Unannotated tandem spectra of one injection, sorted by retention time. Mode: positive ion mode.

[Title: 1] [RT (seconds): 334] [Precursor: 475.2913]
m/z	relative abundance (%)
195.0605	5
251.0253	100
252.0264	12
307.0927	96
308.0956	18
363.1612	94
364.1626	13
419.2247	5
473.3370	14

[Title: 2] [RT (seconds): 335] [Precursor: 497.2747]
m/z	relative abundance (%)
120.9483	3
134.9650	5
184.0454	7
195.0594	12
235.0265	5
337.0923	5
437.2032	3
441.2101	26
442.2147	5
497.2755	100

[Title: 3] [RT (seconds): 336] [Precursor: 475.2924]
m/z	relative abundance (%)
104.9473	6
195.0593	20
251.0258	98
252.0298	11
307.0930	100
308.0965	21
309.1834	5
363.1614	75
364.1641	14
473.3388	47

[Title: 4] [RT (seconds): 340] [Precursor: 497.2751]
m/z	relative abundance (%)
134.9658	9
140.0330	6
195.0614	29
268.9799	6
441.2066	26
495.1457	6
497.2763	100

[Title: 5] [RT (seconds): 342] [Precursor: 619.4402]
m/z	relative abundance (%)
195.0591	18
393.9599	18
415.9612	17
455.9815	19
475.9922	21
477.9826	37
540.0027	95
541.0073	10
558.0148	34
619.4415	100

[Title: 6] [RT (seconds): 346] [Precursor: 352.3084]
m/z	relative abundance (%)
72.0297	31
90.0442	35
95.0404	24
104.9486	89
163.0042	13
186.9665	37
195.0609	15
307.2457	100
308.2527	18
352.3067	30

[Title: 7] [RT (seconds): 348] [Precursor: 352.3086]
m/z	relative abundance (%)
72.0301	20
81.0190	14
90.0451	28
95.0387	12
104.9483	100
186.9653	29
307.2476	81
308.2470	17
350.2708	12
352.3084	22

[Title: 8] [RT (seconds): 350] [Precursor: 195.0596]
m/z	relative abundance (%)
83.0119	6
110.0287	23
123.0029	14
138.0293	100
139.0318	7
195.0593	29

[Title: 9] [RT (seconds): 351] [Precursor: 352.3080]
m/z	relative abundance (%)
67.0006	9
72.0288	14
90.0443	11
95.0399	10
104.9481	100
163.0045	11
186.9663	33
195.0603	9
307.2480	37
352.3086	10

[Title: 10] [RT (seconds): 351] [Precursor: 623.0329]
m/z	relative abundance (%)
195.0605	10
393.9612	12
413.9753	9
415.9622	8
455.9831	11
475.9877	21
477.9814	22
540.0028	78
558.0128	26
623.0321	100

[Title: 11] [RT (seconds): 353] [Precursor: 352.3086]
m/z	relative abundance (%)
72.0285	5
83.0348	5
104.9491	100
149.0262	7
154.9355	6
163.0061	8
186.9650	32
195.0600	12
307.2453	35
308.2513	9

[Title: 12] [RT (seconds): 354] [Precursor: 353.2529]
m/z	relative abundance (%)
90.0463	11
104.9483	100
163.0057	13
175.0023	6
186.9668	24
191.0020	6
195.0617	20
307.2442	15
308.2533	11
309.2548	7

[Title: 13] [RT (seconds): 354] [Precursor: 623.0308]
m/z	relative abundance (%)
331.9391	8
393.9586	19
413.9664	8
415.9636	10
455.9792	16
475.9808	12
477.9833	33
540.0010	83
558.0142	34
623.0306	100

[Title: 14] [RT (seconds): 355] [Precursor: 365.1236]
m/z	relative abundance (%)
81.0206	5
95.0387	15
104.9484	6
120.9444	11
134.9667	6
184.8594	8
195.0628	11
307.2469	100
308.2502	12
365.1249	10

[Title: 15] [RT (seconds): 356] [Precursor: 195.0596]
m/z	relative abundance (%)
83.0118	6
108.9973	4
110.0287	24
123.0029	13
138.0291	100
139.0320	6
195.0596	27

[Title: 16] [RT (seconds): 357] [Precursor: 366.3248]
m/z	relative abundance (%)
81.0209	8
95.0415	11
109.0577	6
120.9460	13
307.2468	100
308.2516	17
366.3249	17

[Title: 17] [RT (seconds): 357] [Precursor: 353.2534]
m/z	relative abundance (%)
72.0291	7
90.0438	9
104.9490	100
107.9238	7
135.0075	7
163.0085	7
186.9662	26
195.0597	20
307.2465	8
308.2507	9

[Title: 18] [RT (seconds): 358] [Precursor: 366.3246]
m/z	relative abundance (%)
81.0215	4
95.0393	12
104.9487	4
137.0954	5
307.2475	100
308.2509	27
309.2551	5
366.3264	16

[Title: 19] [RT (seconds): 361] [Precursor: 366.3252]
m/z	relative abundance (%)
81.0213	4
95.0391	7
109.0578	7
120.9478	11
134.9628	8
184.8575	6
203.0428	4
307.2473	100
308.2486	19
366.3259	10

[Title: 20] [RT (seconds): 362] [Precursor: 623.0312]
m/z	relative abundance (%)
351.9463	8
393.9629	14
413.9640	10
415.9647	8
455.9774	12
475.9909	17
477.9812	25
540.0021	79
558.0128	25
623.0319	100

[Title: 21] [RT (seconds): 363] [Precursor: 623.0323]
m/z	relative abundance (%)
351.9435	9
393.9618	13
413.9637	12
455.9825	24
475.9883	17
477.9841	21
540.0031	82
541.0061	12
558.0137	31
623.0320	100

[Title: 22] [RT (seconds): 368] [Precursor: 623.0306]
m/z	relative abundance (%)
331.9394	9
393.9578	16
413.9641	11
455.9751	14
475.9875	13
477.9855	32
540.0021	96
541.0077	8
558.0145	39
623.0318	100

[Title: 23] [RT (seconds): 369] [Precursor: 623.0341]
m/z	relative abundance (%)
393.9602	18
413.9710	10
415.9630	11
455.9811	16
475.9825	21
477.9832	35
540.0028	90
541.0060	10
558.0138	25
623.0317	100

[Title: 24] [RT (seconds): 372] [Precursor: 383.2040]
m/z	relative abundance (%)
104.9489	10
123.0072	5
134.9671	29
160.9831	7
184.8606	18
195.0594	12
299.1019	6
301.1949	100
302.2016	8
303.2052	6

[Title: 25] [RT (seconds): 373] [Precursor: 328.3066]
m/z	relative abundance (%)
72.0304	18
90.0450	7
104.9485	7
184.8620	13
185.8607	6
283.2452	100
284.2475	14
328.3105	11

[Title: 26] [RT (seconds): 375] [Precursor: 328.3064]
m/z	relative abundance (%)
72.0291	10
104.9484	10
184.8585	23
283.2453	100
284.2477	16
328.3061	12

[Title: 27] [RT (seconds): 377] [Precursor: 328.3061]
m/z	relative abundance (%)
72.0301	18
90.0441	15
104.9502	10
160.9849	5
162.9638	5
184.8586	52
185.8610	14
283.2445	100
284.2473	26
328.3043	16

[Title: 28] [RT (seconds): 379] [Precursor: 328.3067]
m/z	relative abundance (%)
72.0293	20
85.0520	7
90.0429	10
104.9491	11
162.9635	8
184.8588	35
283.2451	100
284.2472	20
285.2560	7
328.3026	10

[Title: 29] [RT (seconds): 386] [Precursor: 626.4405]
m/z	relative abundance (%)
176.9785	6
184.8600	28
195.0613	26
308.1823	9
347.0716	8
541.0036	17
580.4351	26
623.0351	100
624.0316	35
626.4426	35

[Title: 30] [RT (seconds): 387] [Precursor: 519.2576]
m/z	relative abundance (%)
104.9483	6
107.9243	3
156.9547	4
160.9848	4
184.8589	11
195.0572	7
200.8369	6
237.0133	5
517.3803	4
519.2581	100

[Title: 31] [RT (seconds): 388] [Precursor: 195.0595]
m/z	relative abundance (%)
83.0118	8
110.0291	24
123.0028	14
138.0292	100
139.0327	5
195.0594	27

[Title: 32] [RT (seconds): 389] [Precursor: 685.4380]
m/z	relative abundance (%)
184.8604	7
195.0589	7
200.8349	3
346.7779	5
519.2579	11
685.4398	100

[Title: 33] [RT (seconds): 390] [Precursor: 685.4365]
m/z	relative abundance (%)
160.0054	5
184.8599	14
195.0605	6
258.0967	4
293.1164	3
519.2562	14
520.2597	8
652.4665	5
683.4211	5
685.4370	100

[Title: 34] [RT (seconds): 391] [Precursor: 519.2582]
m/z	relative abundance (%)
104.9512	3
128.9138	5
134.9624	3
160.0412	10
175.0021	4
184.8615	7
195.0588	5
218.9922	4
237.0129	6
519.2606	100

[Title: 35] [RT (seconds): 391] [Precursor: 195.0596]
m/z	relative abundance (%)
83.0119	7
108.9977	4
110.0291	23
123.0029	15
138.0293	100
139.0316	6
195.0597	28

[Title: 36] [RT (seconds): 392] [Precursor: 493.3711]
m/z	relative abundance (%)
123.0034	5
184.8571	20
185.8557	4
195.0612	8
224.8594	3
237.0115	4
329.2276	7
441.2030	3
491.2714	3
493.3701	100

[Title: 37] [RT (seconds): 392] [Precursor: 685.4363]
m/z	relative abundance (%)
134.9637	2
184.8576	4
195.0573	3
348.8789	3
493.3743	2
519.2558	10
520.2618	3
685.4387	100

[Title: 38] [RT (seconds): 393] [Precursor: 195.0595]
m/z	relative abundance (%)
83.0117	8
110.0287	24
123.0028	13
138.0293	100
139.0324	6
195.0594	29

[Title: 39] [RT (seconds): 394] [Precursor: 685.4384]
m/z	relative abundance (%)
184.8588	3
195.0636	2
325.0563	1
493.3679	3
519.2575	13
521.2666	2
685.4376	100

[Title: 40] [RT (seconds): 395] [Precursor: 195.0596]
m/z	relative abundance (%)
83.0121	7
110.0291	24
123.0029	14
138.0293	100
139.0321	6
195.0598	26

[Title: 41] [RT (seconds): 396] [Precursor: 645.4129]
m/z	relative abundance (%)
163.0086	2
181.0564	2
184.8603	6
195.0582	5
237.0105	2
642.4244	8
642.9222	4
643.3781	2
643.4354	4
645.4133	100

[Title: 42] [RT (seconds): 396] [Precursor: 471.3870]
m/z	relative abundance (%)
160.0428	100
161.0448	8
184.8593	11
454.3615	6
469.3069	18

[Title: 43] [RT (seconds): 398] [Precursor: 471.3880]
m/z	relative abundance (%)
160.0418	100
161.0452	11
184.8592	34
195.0575	6
237.0154	5
281.1176	5
454.3546	6
469.3063	24

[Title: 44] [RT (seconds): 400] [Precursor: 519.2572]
m/z	relative abundance (%)
184.8583	13
195.0619	5
237.0072	4
296.8873	2
305.1183	2
361.1821	4
362.1859	3
417.2426	3
517.3728	3
519.2575	100

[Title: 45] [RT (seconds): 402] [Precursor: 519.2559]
m/z	relative abundance (%)
104.9470	5
163.0057	4
176.0401	5
184.8594	13
273.1080	2
361.1837	7
417.2485	5
473.3188	4
517.4304	3
519.2566	100

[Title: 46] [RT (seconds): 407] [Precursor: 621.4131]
m/z	relative abundance (%)
184.8605	9
393.9614	3
455.9823	4
475.9832	3
477.9830	7
478.9699	2
539.9991	15
558.0113	3
619.4213	3
621.4136	100

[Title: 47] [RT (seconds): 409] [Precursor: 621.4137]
m/z	relative abundance (%)
184.8586	11
195.0606	5
289.9240	7
415.9593	6
475.9868	7
477.9833	10
540.0037	34
541.0042	7
558.0110	11
621.4123	100

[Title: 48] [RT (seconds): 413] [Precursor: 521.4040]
m/z	relative abundance (%)
104.9489	3
184.8599	6
237.0105	2
519.2569	49
521.4033	100

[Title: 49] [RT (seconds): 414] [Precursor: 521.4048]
m/z	relative abundance (%)
184.8606	4
519.2579	22
521.4042	100

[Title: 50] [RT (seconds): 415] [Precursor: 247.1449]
m/z	relative abundance (%)
80.8979	6
107.0145	8
107.9272	7
124.0479	100
125.0524	12
148.0515	25
149.0578	7
184.8587	18
245.0745	5

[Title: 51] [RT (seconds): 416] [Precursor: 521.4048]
m/z	relative abundance (%)
104.9481	7
184.8592	16
200.8364	5
296.8917	4
519.2594	100
521.4067	92

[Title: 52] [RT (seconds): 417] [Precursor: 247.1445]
m/z	relative abundance (%)
107.0167	7
107.9238	8
120.0411	6
124.0480	100
125.0471	8
148.0511	21
162.9654	5
165.0813	20
184.8612	17
185.8570	6

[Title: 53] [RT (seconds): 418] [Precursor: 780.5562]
m/z	relative abundance (%)
146.9464	100
184.0438	79
575.5036	36
597.4850	64
598.4908	26
599.5015	14
721.4799	58
722.4808	27
723.4910	18
780.5580	79

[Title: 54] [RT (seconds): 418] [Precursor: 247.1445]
m/z	relative abundance (%)
104.9496	8
107.0169	11
124.0474	100
125.0486	10
148.0497	18
162.9647	10
165.0797	11
184.8598	27
190.0571	7
245.0982	5

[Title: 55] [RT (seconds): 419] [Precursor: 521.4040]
m/z	relative abundance (%)
160.9855	5
184.8596	16
186.9664	6
519.2545	100
521.4044	53

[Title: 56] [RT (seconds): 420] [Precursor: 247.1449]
m/z	relative abundance (%)
104.9496	6
107.0180	15
124.0474	100
144.0433	4
148.0514	30
149.0600	4
165.0797	11
184.8611	17

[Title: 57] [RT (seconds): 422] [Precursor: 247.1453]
m/z	relative abundance (%)
107.0172	4
107.9228	6
124.0477	100
125.0505	9
148.0520	19
149.0564	5
165.0808	10
166.9763	5
184.8593	12
230.0874	4

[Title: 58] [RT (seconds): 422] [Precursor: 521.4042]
m/z	relative abundance (%)
134.9663	7
184.8602	15
519.2584	100
521.4056	58

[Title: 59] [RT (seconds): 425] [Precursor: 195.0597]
m/z	relative abundance (%)
83.0121	5
110.0290	23
123.0029	12
138.0292	100
139.0313	5
195.0596	24

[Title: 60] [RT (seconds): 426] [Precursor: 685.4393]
m/z	relative abundance (%)
134.9663	1
184.8588	3
284.7928	1
296.8788	1
346.7709	1
420.9091	1
519.2652	3
520.2579	2
521.3986	1
685.4389	100

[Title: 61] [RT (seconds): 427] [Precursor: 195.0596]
m/z	relative abundance (%)
83.0119	6
110.0291	25
123.0028	14
138.0293	100
139.0323	6
195.0598	25

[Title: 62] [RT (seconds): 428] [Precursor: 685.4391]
m/z	relative abundance (%)
134.9629	1
162.9999	1
184.8589	2
218.9965	1
346.7804	1
519.2595	4
520.2584	2
685.4397	100

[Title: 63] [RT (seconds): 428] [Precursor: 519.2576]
m/z	relative abundance (%)
104.9490	5
120.9487	4
134.9642	5
160.9847	4
184.8601	15
399.0554	4
516.3902	4
517.3526	4
517.4313	4
519.2593	100

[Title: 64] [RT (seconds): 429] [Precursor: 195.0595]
m/z	relative abundance (%)
83.0121	7
108.9970	5
110.0289	23
123.0026	11
138.0291	100
139.0307	4
195.0596	26

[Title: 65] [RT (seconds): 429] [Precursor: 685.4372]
m/z	relative abundance (%)
134.9652	1
160.9860	1
184.8593	1
237.0110	1
284.7951	1
369.1315	1
496.2677	1
519.2561	3
520.2589	1
685.4378	100

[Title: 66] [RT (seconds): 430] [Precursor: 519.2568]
m/z	relative abundance (%)
104.9466	3
107.9226	3
128.9176	3
160.0044	3
182.8656	3
184.8594	11
237.0131	4
399.0589	4
517.3748	3
519.2558	100

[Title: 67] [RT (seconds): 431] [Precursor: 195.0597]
m/z	relative abundance (%)
83.0117	6
108.9972	6
110.0287	20
123.0029	14
138.0296	100
139.0317	5
195.0594	26

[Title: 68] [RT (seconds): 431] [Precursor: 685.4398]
m/z	relative abundance (%)
100.0676	1
175.0036	1
184.8606	1
237.0147	1
346.7768	1
519.2596	3
520.2626	2
552.3295	1
682.5163	1
685.4387	100

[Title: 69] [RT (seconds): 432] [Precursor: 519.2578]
m/z	relative abundance (%)
104.9476	4
134.9660	5
156.9526	5
184.8594	20
186.9675	7
200.8327	3
335.1607	3
399.0541	3
517.4675	6
519.2585	100

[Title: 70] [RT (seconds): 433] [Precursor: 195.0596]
m/z	relative abundance (%)
83.0118	7
110.0286	21
123.0019	14
138.0292	100
139.0337	6
195.0597	27

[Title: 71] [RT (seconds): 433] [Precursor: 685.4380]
m/z	relative abundance (%)
100.0680	2
104.9494	1
134.9644	1
160.0005	1
184.8603	2
346.7791	1
519.2586	2
549.4351	1
683.4702	1
685.4391	100

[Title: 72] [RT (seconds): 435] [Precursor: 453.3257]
m/z	relative abundance (%)
104.9500	9
120.9482	12
134.9631	8
160.9880	21
184.8574	19
188.0138	17
200.8318	7
371.1536	10
451.2554	9
453.3272	100

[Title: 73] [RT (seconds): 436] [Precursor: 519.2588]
m/z	relative abundance (%)
104.9495	8
134.9674	3
184.8598	14
200.8370	3
296.8852	3
517.2994	3
517.3513	4
517.3879	4
517.4399	4
519.2562	100

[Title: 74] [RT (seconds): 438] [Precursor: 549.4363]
m/z	relative abundance (%)
134.9652	16
160.9849	10
162.9614	5
182.8673	4
184.8568	23
186.9645	8
197.0558	5
237.0119	5
346.7794	8
549.4383	100

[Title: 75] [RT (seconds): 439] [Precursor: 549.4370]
m/z	relative abundance (%)
104.9500	16
134.9642	30
160.9858	34
184.8602	59
237.0127	18
346.7728	21
413.0829	13
546.4220	12
547.3502	14
549.4368	100

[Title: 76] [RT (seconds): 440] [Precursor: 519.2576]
m/z	relative abundance (%)
98.8750	2
134.9656	5
146.9675	3
160.9850	3
184.8590	12
186.9645	4
399.0605	4
517.2540	3
517.3759	3
519.2579	100

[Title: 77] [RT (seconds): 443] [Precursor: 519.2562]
m/z	relative abundance (%)
104.9480	6
120.9482	4
134.9649	6
175.0036	4
184.8595	7
237.0124	3
517.3685	3
517.4124	3
517.4634	3
519.2567	100

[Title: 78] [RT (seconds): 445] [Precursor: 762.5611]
m/z	relative abundance (%)
98.0507	31
99.0541	6
100.0675	100
101.0707	5
134.9664	6
184.0439	12
519.2534	4
685.4404	15
686.4393	5
759.5635	5

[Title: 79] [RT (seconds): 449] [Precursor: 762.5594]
m/z	relative abundance (%)
95.9986	6
98.0508	28
100.0671	100
101.0710	11
102.0803	6
184.0446	19
519.2556	6
685.4357	20
686.4449	6
759.5782	7

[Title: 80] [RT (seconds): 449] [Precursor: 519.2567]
m/z	relative abundance (%)
104.9469	3
134.9640	3
156.9515	3
160.9840	3
162.0136	3
184.8565	4
195.0560	2
355.1346	3
517.2094	3
519.2556	100

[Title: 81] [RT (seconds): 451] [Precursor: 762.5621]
m/z	relative abundance (%)
98.0514	35
100.0672	100
101.0722	11
102.0832	5
184.0433	13
519.2521	7
685.4385	15
759.3536	4
759.5706	5

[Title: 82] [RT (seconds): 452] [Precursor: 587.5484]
m/z	relative abundance (%)
123.0011	1
184.8559	1
237.0112	1
293.1616	1
318.9068	1
579.9285	1
585.4528	1
585.4886	1
585.5277	1
587.5489	100

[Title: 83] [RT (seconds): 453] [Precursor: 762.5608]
m/z	relative abundance (%)
98.0510	29
100.0677	100
101.0699	9
184.0434	11
519.2620	6
685.4436	19
759.5987	6

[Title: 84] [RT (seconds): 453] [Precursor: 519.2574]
m/z	relative abundance (%)
104.9492	2
107.9220	2
120.9460	4
160.9841	3
162.9656	2
176.0355	3
184.8602	7
186.9640	5
195.0741	2
519.2581	100

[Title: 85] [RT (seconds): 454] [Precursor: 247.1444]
m/z	relative abundance (%)
83.0142	6
104.9492	11
107.0182	5
124.0479	100
148.0516	21
162.9642	9
165.0803	14
166.0521	5
184.8600	9
189.0805	5

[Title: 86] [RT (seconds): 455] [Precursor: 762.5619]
m/z	relative abundance (%)
98.0519	20
100.0672	100
101.0720	16
184.0426	16
519.2535	6
685.4399	29

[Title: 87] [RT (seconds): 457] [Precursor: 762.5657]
m/z	relative abundance (%)
98.0515	31
100.0675	100
101.0715	6
184.0445	10
519.2598	7
685.4395	25
686.4513	5

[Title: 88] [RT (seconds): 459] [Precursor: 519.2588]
m/z	relative abundance (%)
104.9507	4
134.9653	3
160.9849	3
162.9645	4
184.8599	5
186.9648	5
318.2276	3
517.2745	3
517.3648	6
519.2586	100

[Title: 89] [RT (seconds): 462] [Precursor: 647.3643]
m/z	relative abundance (%)
134.9624	2
160.9856	2
184.8595	2
237.0117	2
268.9799	2
271.9506	2
337.0908	2
644.4900	2
645.4788	2
647.3640	100

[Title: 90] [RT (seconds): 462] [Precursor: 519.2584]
m/z	relative abundance (%)
120.9460	3
134.9653	4
156.9595	4
160.9854	4
176.9826	4
184.8584	7
219.0018	3
517.3490	3
517.4622	3
519.2573	100

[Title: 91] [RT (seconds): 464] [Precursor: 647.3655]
m/z	relative abundance (%)
160.9872	1
165.0544	1
309.1495	1
337.0918	1
482.9992	1
608.4257	1
609.4297	2
645.3950	1
645.5571	1
647.3646	100

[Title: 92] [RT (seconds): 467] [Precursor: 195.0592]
m/z	relative abundance (%)
107.0304	5
108.9964	6
110.0282	21
123.0033	12
138.0294	100
139.0306	6
195.0602	29

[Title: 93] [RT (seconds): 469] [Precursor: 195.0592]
m/z	relative abundance (%)
83.0120	10
107.0285	5
110.0286	22
123.0032	13
138.0286	100
139.0301	8
195.0604	18

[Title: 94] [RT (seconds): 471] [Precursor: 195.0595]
m/z	relative abundance (%)
83.0116	8
110.0281	17
123.0028	13
138.0296	100
139.0336	5
195.0584	27

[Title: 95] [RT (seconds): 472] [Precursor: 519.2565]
m/z	relative abundance (%)
134.9657	5
162.1359	3
265.1257	4
517.3452	4
517.3790	4
519.2581	100

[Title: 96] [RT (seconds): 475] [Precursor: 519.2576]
m/z	relative abundance (%)
104.9469	6
160.9831	4
184.8585	5
186.9690	5
265.1169	3
277.1215	3
337.0872	4
517.3483	5
519.2568	100

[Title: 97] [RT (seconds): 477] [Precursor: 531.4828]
m/z	relative abundance (%)
100.0695	5
104.9476	5
120.9467	8
160.9845	13
186.9653	6
223.0688	4
258.9957	4
347.0880	4
529.2761	7
531.4863	100

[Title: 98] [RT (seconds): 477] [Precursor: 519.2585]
m/z	relative abundance (%)
123.0040	3
137.0223	4
160.9845	4
184.8603	6
186.9668	5
275.1804	4
437.1833	3
517.3076	3
517.3560	5
519.2577	100

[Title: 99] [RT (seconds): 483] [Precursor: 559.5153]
m/z	relative abundance (%)
104.9482	3
120.9452	4
160.9846	4
186.9669	6
224.9911	3
228.9663	3
497.2754	6
557.4857	4
559.5148	100

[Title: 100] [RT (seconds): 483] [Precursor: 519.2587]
m/z	relative abundance (%)
104.9493	5
134.9635	4
160.0057	5
160.9831	6
176.9792	4
186.9663	5
268.9778	4
517.2190	4
517.3589	4
519.2558	100

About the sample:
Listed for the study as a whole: Paenibacillus peoriae KCTC 3763, Pseudomonas fluorescens
Mass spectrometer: impact HD
Preparation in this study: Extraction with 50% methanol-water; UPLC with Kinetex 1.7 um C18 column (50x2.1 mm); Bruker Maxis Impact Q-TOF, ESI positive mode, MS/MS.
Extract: 50% methanol in water
Time: day 4
Material: ground coffee culture extract
Dataset: Paenibacillus and Pseudomonas | coffee culture | MS POS
